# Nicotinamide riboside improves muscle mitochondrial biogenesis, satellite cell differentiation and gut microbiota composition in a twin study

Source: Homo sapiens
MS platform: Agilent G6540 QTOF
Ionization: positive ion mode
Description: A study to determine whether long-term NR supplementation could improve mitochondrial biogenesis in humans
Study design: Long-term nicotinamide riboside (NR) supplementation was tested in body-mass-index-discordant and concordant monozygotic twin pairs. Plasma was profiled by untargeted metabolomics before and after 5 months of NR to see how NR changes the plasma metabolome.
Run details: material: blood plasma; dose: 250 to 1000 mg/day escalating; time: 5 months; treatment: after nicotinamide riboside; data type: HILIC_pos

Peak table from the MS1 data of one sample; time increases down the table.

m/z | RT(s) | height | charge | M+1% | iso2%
357.009 | 453 | 1.3e3 | - | - | -
359.009 | 453 | 1.0e3 | - | - | -
181.988 | 453 | 3.9e2 | - | - | -
212.144 | 455 | 6.1e2 | - | - | -
90.935 | 455 | 4.8e2 | - | - | -
312.362 | 455 | 5.3e2 | - | - | -
111.010 | 455 | 5.1e2 | - | - | -
110.009 | 456 | 2.2e3 | - | - | -
112.006 | 456 | 4.4e2 | - | - | -
223.991 | 456 | 9.4e2 | - | - | -
350.016 | 456 | 9.1e2 | - | - | -
197.990 | 456 | 8.5e2 | - | - | -
243.288 | 456 | 5.7e2 | - | - | -
225.988 | 456 | 4.9e2 | - | - | -
239.015 | 457 | 1.1e3 | - | - | -
199.132 | 457 | 7.9e2 | - | - | -
364.338 | 458 | 6.4e2 | - | - | -
322.285 | 458 | 5.0e2 | - | - | -
227.157 | 458 | 4.3e2 | - | - | -
153.034 | 458 | 1.1e3 | - | - | -
226.182 | 459 | 5.9e2 | - | - | -
307.003 | 459 | 5.2e2 | - | - | -
225.131 | 460 | 5.3e2 | - | - | -
212.143 | 460 | 4.2e2 | - | - | -
279.159 | 461 | 5.9e2 | - | - | -
137.071 | 461 | 4.8e2 | - | - | -
153.032 | 461 | 4.4e2 | - | - | -
146.078 | 461 | 4.1e2 | - | - | -
371.000 | 461 | 1.2e3 | - | - | -
697.029 | 461 | 6.0e2 | - | - | -
266.222 | 461 | 5.5e2 | - | - | -
156.076 | 462 | 7.2e2 | - | - | -
378.322 | 462 | 5.3e2 | - | - | -
393.292 | 462 | 4.0e2 | - | - | -
398.376 | 462 | 4.0e2 | - | - | -
171.149 | 462 | 3.8e2 | - | - | -
143.117 | 463 | 6.3e2 | - | - | -
210.158 | 463 | 3.9e2 | - | - | -
288.290 | 464 | 1.3e3 | - | - | -
377.328 | 464 | 4.5e2 | - | - | -
336.322 | 464 | 4.3e2 | - | - | -
181.170 | 464 | 3.9e2 | - | - | -
123.055 | 464 | 5.3e2 | - | - | -
340.352 | 464 | 4.0e2 | - | - | -
114.055 | 465 | 5.0e2 | - | - | -
239.149 | 466 | 6.0e2 | - | - | -
112.039 | 466 | 3.9e2 | - | - | -
199.131 | 466 | 5.6e2 | - | - | -
208.133 | 466 | 5.4e2 | - | - | -
316.322 | 466 | 5.0e2 | - | - | -
312.363 | 466 | 4.9e2 | - | - | -
311.312 | 467 | 6.3e2 | - | - | -
336.319 | 467 | 6.0e2 | - | - | -
272.232 | 467 | 3.9e2 | - | - | -
243.288 | 467 | 5.5e2 | - | - | -
111.055 | 467 | 4.5e2 | - | - | -
571.462 | 467 | 4.2e2 | - | - | -
538.538 | 467 | 4.0e2 | - | - | -
347.018 | 468 | 6.8e2 | - | - | -
437.346 | 468 | 5.3e2 | - | - | -
172.956 | 468 | 4.5e2 | - | - | -
125.986 | 469 | 6.9e2 | - | - | -
347.016 | 469 | 5.6e2 | - | - | -
171.148 | 469 | 3.9e2 | - | - | -
212.146 | 469 | 4.8e2 | - | - | -
109.076 | 470 | 9.0e2 | - | - | -
428.336 | 470 | 5.4e2 | - | - | -
369.380 | 470 | 4.1e2 | - | - | -
122.054 | 471 | 1.1e3 | - | - | -
394.168 | 472 | 7.4e2 | - | - | -
336.324 | 472 | 6.0e2 | - | - | -
272.230 | 472 | 5.3e2 | - | - | -
279.161 | 472 | 3.8e2 | - | - | -
227.173 | 472 | 7.2e2 | - | - | -
184.986 | 472 | 3.8e2 | - | - | -
600.466 | 473 | 5.7e2 | - | - | -
413.268 | 473 | 5.0e2 | - | - | -
437.345 | 474 | 6.3e2 | - | - | -
241.031 | 475 | 1.9e3 | - | - | -
111.055 | 475 | 5.5e2 | - | - | -
439.381 | 475 | 5.2e2 | - | - | -
123.055 | 475 | 4.7e2 | - | - | -
105.954 | 475 | 1.6e3 | - | - | -
229.199 | 475 | 5.1e2 | - | - | -
90.935 | 476 | 5.5e2 | - | - | -
147.076 | 476 | 4.4e2 | - | - | -
137.069 | 476 | 3.8e2 | - | - | -
276.195 | 477 | 1.1e3 | - | - | -
143.117 | 477 | 7.7e2 | - | - | -
137.983 | 477 | 6.8e2 | - | - | -
470.880 | 477 | 6.2e2 | - | - | -
565.565 | 477 | 5.0e2 | - | - | -
202.996 | 477 | 4.4e2 | - | - | -
419.315 | 477 | 4.3e2 | - | - | -
453.394 | 477 | 3.9e2 | - | - | -
263.087 | 477 | 2.1e3 | - | - | -
382.882 | 477 | 1.8e3 | - | - | -
366.910 | 477 | 1.3e3 | - | - | -
394.164 | 477 | 1.1e3 | - | - | -
308.915 | 477 | 9.7e2 | - | - | -
235.092 | 477 | 8.6e2 | - | - | -
350.932 | 477 | 7.9e2 | - | - | -
675.677 | 477 | 6.9e2 | 1 | 39 | -
486.857 | 477 | 6.6e2 | - | - | -
382.836 | 477 | 5.3e2 | - | - | -
371.865 | 477 | 5.1e2 | - | - | -
262.888 | 477 | 5.1e2 | - | - | -
205.119 | 477 | 4.9e2 | - | - | -
507.783 | 477 | 4.6e2 | - | - | -
240.906 | 477 | 4.4e2 | - | - | -
147.982 | 477 | 4.2e2 | - | - | -
386.832 | 477 | 4.1e2 | - | - | -
142.939 | 478 | 1.5e3 | - | - | -
387.839 | 478 | 8.5e2 | - | - | -
112.039 | 478 | 7.3e2 | - | - | -
284.912 | 478 | 5.6e2 | - | - | -
316.321 | 478 | 4.1e2 | - | - | -
218.976 | 478 | 6.9e2 | - | - | -
168.123 | 478 | 6.2e2 | - | - | -
358.367 | 478 | 5.0e2 | - | - | -
312.362 | 478 | 4.9e2 | - | - | -
124.039 | 478 | 4.9e2 | - | - | -
313.873 | 478 | 4.6e2 | - | - | -
538.537 | 478 | 4.3e2 | - | - | -
286.200 | 478 | 3.8e2 | - | - | -
145.985 | 479 | 6.3e2 | - | - | -
234.947 | 480 | 7.4e2 | - | - | -
203.065 | 480 | 5.1e2 | - | - | -
225.132 | 481 | 7.9e2 | - | - | -
139.050 | 481 | 5.1e2 | - | - | -
497.423 | 481 | 3.9e2 | - | - | -
193.142 | 481 | 9.2e2 | - | - | -
308.294 | 481 | 6.0e2 | - | - | -
311.315 | 481 | 4.8e2 | - | - | -
512.416 | 482 | 7.4e2 | 1 | 36 | -
199.129 | 482 | 4.8e2 | - | - | -
103.050 | 482 | 3.9e2 | - | - | -
226.178 | 483 | 4.6e2 | - | - | -
384.347 | 483 | 1.0e3 | - | - | -
384.404 | 483 | 7.0e2 | - | - | -
658.508 | 483 | 4.3e2 | - | - | -
137.070 | 483 | 3.9e2 | - | - | -
263.084 | 483 | 3.8e2 | - | - | -
237.233 | 484 | 6.5e2 | - | - | -
496.426 | 485 | 5.7e2 | - | - | -
111.054 | 485 | 4.7e2 | - | - | -
325.203 | 486 | 4.3e2 | - | - | -
218.978 | 486 | 8.9e2 | - | - | -
195.187 | 486 | 5.7e2 | - | - | -
157.132 | 486 | 4.8e2 | - | - | -
282.906 | 488 | 1.7e3 | - | - | -
364.342 | 488 | 6.4e2 | - | - | -
527.433 | 488 | 4.9e2 | - | - | -
395.356 | 488 | 5.4e2 | - | - | -
422.833 | 488 | 5.0e2 | - | - | -
188.918 | 488 | 4.7e2 | - | - | -
610.752 | 488 | 4.3e2 | - | - | -
115.086 | 488 | 3.8e2 | - | - | -
448.834 | 489 | 2.1e3 | - | - | -
84.959 | 489 | 1.9e3 | - | - | -
474.833 | 489 | 8.8e2 | - | - | -
552.792 | 489 | 7.1e2 | - | - | -
682.754 | 489 | 6.0e2 | - | - | -
245.915 | 489 | 4.5e2 | - | - | -
571.458 | 489 | 3.9e2 | - | - | -
489.862 | 489 | 3.8e2 | - | - | -
318.877 | 489 | 1.9e3 | - | - | -
344.875 | 489 | 1.5e3 | - | - | -
64.016 | 489 | 1.4e3 | - | - | -
359.902 | 489 | 1.3e3 | - | - | -
382.379 | 489 | 1.2e3 | - | - | -
386.865 | 489 | 8.1e2 | - | - | -
578.792 | 489 | 8.0e2 | - | - | -
516.822 | 489 | 6.3e2 | - | - | -
438.806 | 489 | 6.1e2 | - | - | -
259.937 | 489 | 5.9e2 | - | - | -
620.778 | 489 | 5.6e2 | - | - | -
350.893 | 489 | 5.2e2 | - | - | -
385.902 | 490 | 1.6e3 | - | - | -
256.948 | 490 | 7.1e2 | - | - | -
239.149 | 490 | 4.4e2 | - | - | -
413.265 | 491 | 8.5e2 | - | - | -
496.420 | 491 | 7.2e2 | - | - | -
336.323 | 491 | 5.5e2 | - | - | -
157.169 | 491 | 4.6e2 | - | - | -
412.863 | 491 | 4.5e2 | - | - | -
239.084 | 491 | 4.4e2 | - | - | -
454.850 | 491 | 3.9e2 | - | - | -
323.932 | 492 | 9.4e2 | - | - | -
220.934 | 492 | 4.0e2 | - | - | -
266.222 | 492 | 4.9e2 | - | - | -
145.076 | 493 | 5.1e2 | - | - | -
358.369 | 493 | 3.8e2 | - | - | -
279.159 | 494 | 5.9e2 | - | - | -
136.930 | 494 | 4.6e2 | - | - | -
384.403 | 494 | 4.3e2 | - | - | -
212.143 | 495 | 5.7e2 | - | - | -
364.957 | 495 | 5.4e2 | - | - | -
235.000 | 496 | 1.5e3 | - | - | -
218.982 | 496 | 1.2e3 | - | - | -
924.015 | 496 | 5.9e2 | - | - | -
226.181 | 496 | 5.1e2 | - | - | -
123.085 | 497 | 6.7e2 | - | - | -
182.986 | 497 | 5.8e2 | - | - | -
340.350 | 497 | 4.2e2 | - | - | -
336.319 | 497 | 7.3e2 | - | - | -
322.285 | 497 | 5.1e2 | - | - | -
193.973 | 498 | 1.1e3 | - | - | -
142.097 | 498 | 6.7e2 | - | - | -
212.144 | 499 | 6.3e2 | - | - | -
145.076 | 499 | 5.0e2 | - | - | -
394.170 | 499 | 4.0e2 | - | - | -
307.912 | 499 | 4.5e2 | - | - | -
261.961 | 499 | 4.0e2 | - | - | -
243.287 | 501 | 6.0e2 | - | - | -
199.130 | 501 | 5.7e2 | - | - | -
483.407 | 501 | 5.4e2 | - | - | -
707.488 | 501 | 4.8e2 | - | - | -
151.036 | 501 | 4.6e2 | - | - | -
152.947 | 502 | 8.4e2 | - | - | -
157.133 | 502 | 3.9e2 | - | - | -
203.064 | 503 | 7.4e2 | - | - | -
424.362 | 503 | 7.2e2 | - | - | -
213.196 | 503 | 5.4e2 | - | - | -
571.463 | 503 | 3.8e2 | - | - | -
378.980 | 503 | 1.5e3 | - | - | -
565.569 | 503 | 4.5e2 | - | - | -
114.066 | 503 | 4.0e2 | - | - | -
503.958 | 504 | 8.1e2 | - | - | -
476.955 | 504 | 6.2e2 | - | - | -
462.934 | 504 | 4.3e2 | - | - | -
538.539 | 505 | 6.0e2 | - | - | -
157.172 | 507 | 4.5e2 | - | - | -
147.055 | 507 | 4.0e2 | - | - | -
584.472 | 508 | 6.3e2 | - | - | -
527.433 | 508 | 5.4e2 | - | - | -
271.918 | 508 | 4.8e2 | - | - | -
424.366 | 508 | 5.7e2 | - | - | -
279.158 | 508 | 5.0e2 | - | - | -
199.130 | 509 | 7.0e2 | - | - | -
211.002 | 509 | 6.0e2 | - | - | -
435.322 | 510 | 9.0e2 | - | - | -
350.326 | 510 | 8.3e2 | - | - | -
251.185 | 510 | 5.7e2 | - | - | -
437.348 | 511 | 8.2e2 | - | - | -
165.113 | 511 | 5.0e2 | - | - | -
384.402 | 511 | 6.7e2 | - | - | -
136.930 | 511 | 5.0e2 | - | - | -
266.223 | 511 | 4.5e2 | - | - | -
428.337 | 512 | 5.7e2 | - | - | -
123.055 | 512 | 4.8e2 | - | - | -
279.157 | 513 | 4.9e2 | - | - | -
675.682 | 513 | 3.9e2 | - | - | -
364.339 | 513 | 5.7e2 | - | - | -
151.035 | 513 | 4.5e2 | - | - | -
709.512 | 514 | 4.4e2 | - | - | -
208.134 | 514 | 6.4e2 | - | - | -
226.159 | 514 | 5.0e2 | - | - | -
103.050 | 514 | 4.4e2 | - | - | -
675.673 | 514 | 4.3e2 | - | - | -
658.510 | 515 | 4.1e2 | - | - | -
90.935 | 515 | 4.0e2 | - | - | -
358.365 | 515 | 3.8e2 | - | - | -
119.089 | 516 | 1.1e3 | - | - | -
225.132 | 516 | 5.1e2 | - | - | -
924.021 | 516 | 3.9e2 | - | - | -
350.326 | 517 | 9.2e2 | - | - | -
571.459 | 517 | 4.2e2 | - | - | -
325.200 | 517 | 4.1e2 | - | - | -
537.535 | 518 | 8.9e2 | - | - | -
271.918 | 518 | 4.3e2 | - | - | -
679.512 | 518 | 3.9e2 | - | - | -
556.439 | 519 | 6.0e2 | - | - | -
104.070 | 521 | 8.0e2 | - | - | -
237.234 | 521 | 5.4e2 | - | - | -
675.677 | 521 | 5.8e2 | - | - | -
308.294 | 521 | 5.0e2 | - | - | -
226.160 | 522 | 6.7e2 | - | - | -
148.111 | 522 | 4.1e2 | - | - | -
129.102 | 523 | 6.6e2 | - | - | -
237.232 | 523 | 6.3e2 | - | - | -
395.356 | 523 | 5.5e2 | - | - | -
372.345 | 523 | 3.8e2 | - | - | -
123.084 | 524 | 7.6e2 | - | - | -
157.170 | 524 | 4.1e2 | - | - | -
218.982 | 525 | 9.3e2 | - | - | -
437.343 | 525 | 7.7e2 | - | - | -
212.144 | 525 | 4.9e2 | - | - | -
157.133 | 525 | 4.3e2 | - | - | -
227.173 | 526 | 7.0e2 | - | - | -
312.363 | 526 | 4.5e2 | - | - | -
273.252 | 526 | 4.3e2 | - | - | -
340.349 | 527 | 4.2e2 | - | - | -
424.364 | 528 | 6.6e2 | - | - | -
143.117 | 529 | 7.1e2 | - | - | -
336.324 | 529 | 8.6e2 | - | - | -
103.049 | 529 | 5.2e2 | - | - | -
325.201 | 530 | 4.8e2 | - | - | -
152.947 | 530 | 4.6e2 | - | - | -
165.112 | 530 | 8.8e2 | - | - | -
271.915 | 530 | 4.9e2 | - | - | -
279.158 | 531 | 6.8e2 | - | - | -
272.231 | 531 | 4.0e2 | - | - | -
356.077 | 531 | 3.8e2 | - | - | -
614.482 | 532 | 6.0e2 | - | - | -
229.199 | 532 | 5.4e2 | - | - | -
151.035 | 532 | 4.5e2 | - | - | -
226.160 | 532 | 5.0e2 | - | - | -
428.334 | 532 | 4.5e2 | - | - | -
185.126 | 532 | 4.3e2 | - | - | -
226.180 | 532 | 3.8e2 | - | - | -
208.132 | 533 | 7.5e2 | - | - | -
380.336 | 533 | 6.1e2 | - | - | -
137.071 | 533 | 5.7e2 | - | - | -
340.354 | 533 | 4.0e2 | - | - | -
124.087 | 534 | 1.5e3 | - | - | -
255.942 | 534 | 5.5e2 | - | - | -
340.348 | 535 | 4.3e2 | - | - | -
413.266 | 535 | 5.3e2 | - | - | -
308.294 | 535 | 4.4e2 | - | - | -
203.065 | 535 | 4.1e2 | - | - | -
239.081 | 536 | 5.3e2 | - | - | -
308.291 | 536 | 4.2e2 | - | - | -
225.132 | 538 | 7.7e2 | - | - | -
336.321 | 538 | 6.5e2 | - | - | -
708.508 | 538 | 5.9e2 | - | - | -
385.350 | 538 | 3.9e2 | - | - | -
212.143 | 538 | 5.9e2 | - | - | -
316.321 | 538 | 4.9e2 | - | - | -
527.432 | 538 | 4.3e2 | - | - | -
565.563 | 539 | 6.7e2 | - | - | -
366.374 | 539 | 5.0e2 | - | - | -
322.283 | 539 | 4.7e2 | - | - | -
161.071 | 539 | 4.4e2 | - | - | -
237.231 | 540 | 5.9e2 | - | - | -
226.181 | 540 | 4.4e2 | - | - | -
114.091 | 540 | 4.0e2 | - | - | -
199.129 | 540 | 7.5e2 | - | - | -
199.143 | 540 | 5.7e2 | - | - | -
142.946 | 540 | 4.1e2 | - | - | -
540.445 | 541 | 5.1e2 | - | - | -
707.490 | 541 | 4.8e2 | - | - | -
584.473 | 541 | 4.8e2 | - | - | -
211.003 | 541 | 4.4e2 | - | - | -
413.270 | 542 | 5.1e2 | - | - | -
384.347 | 543 | 8.8e2 | - | - | -
556.441 | 543 | 4.8e2 | - | - | -
123.088 | 543 | 4.2e2 | - | - | -
428.336 | 543 | 6.1e2 | - | - | -
424.359 | 544 | 6.2e2 | - | - | -
316.319 | 545 | 7.3e2 | - | - | -
195.185 | 545 | 5.6e2 | - | - | -
364.339 | 545 | 5.1e2 | - | - | -
312.323 | 545 | 3.8e2 | - | - | -
614.488 | 546 | 4.2e2 | - | - | -
243.288 | 546 | 4.7e2 | - | - | -
273.254 | 547 | 4.7e2 | - | - | -
145.076 | 547 | 7.6e2 | - | - | -
226.160 | 547 | 5.2e2 | - | - | -
212.143 | 548 | 7.7e2 | - | - | -
336.324 | 548 | 6.9e2 | - | - | -
226.180 | 549 | 4.6e2 | - | - | -
177.957 | 549 | 7.6e2 | - | - | -
271.917 | 549 | 4.1e2 | - | - | -
538.540 | 549 | 3.8e2 | - | - | -
199.132 | 550 | 5.3e2 | - | - | -
136.930 | 550 | 4.3e2 | - | - | -
218.983 | 551 | 7.0e2 | - | - | -
111.055 | 551 | 5.7e2 | - | - | -
227.166 | 551 | 5.5e2 | - | - | -
123.055 | 551 | 5.1e2 | - | - | -
112.040 | 551 | 6.6e2 | - | - | -
237.233 | 551 | 6.2e2 | - | - | -
483.409 | 551 | 4.9e2 | - | - | -
239.147 | 551 | 4.1e2 | - | - | -
924.012 | 551 | 3.9e2 | - | - | -
413.264 | 552 | 4.4e2 | - | - | -
151.035 | 552 | 3.9e2 | - | - | -
658.508 | 552 | 3.9e2 | - | - | -
181.169 | 553 | 4.3e2 | - | - | -
393.288 | 554 | 5.2e2 | - | - | -
322.287 | 554 | 4.8e2 | - | - | -
124.039 | 555 | 4.5e2 | - | - | -
600.467 | 555 | 4.1e2 | - | - | -
123.086 | 555 | 8.0e2 | - | - | -
419.315 | 555 | 5.3e2 | - | - | -
143.117 | 556 | 6.7e2 | - | - | -
223.995 | 556 | 4.7e2 | - | - | -
156.076 | 556 | 4.7e2 | - | - | -
227.174 | 556 | 4.3e2 | - | - | -
103.050 | 556 | 4.3e2 | - | - | -
675.676 | 557 | 4.8e2 | - | - | -
146.080 | 557 | 4.3e2 | - | - | -
339.902 | 557 | 4.2e2 | - | - | -
316.320 | 557 | 4.1e2 | - | - | -
380.338 | 558 | 7.9e2 | - | - | -
483.409 | 558 | 5.0e2 | - | - | -
540.444 | 558 | 4.6e2 | - | - | -
123.055 | 559 | 5.6e2 | - | - | -
424.362 | 560 | 6.7e2 | - | - | -
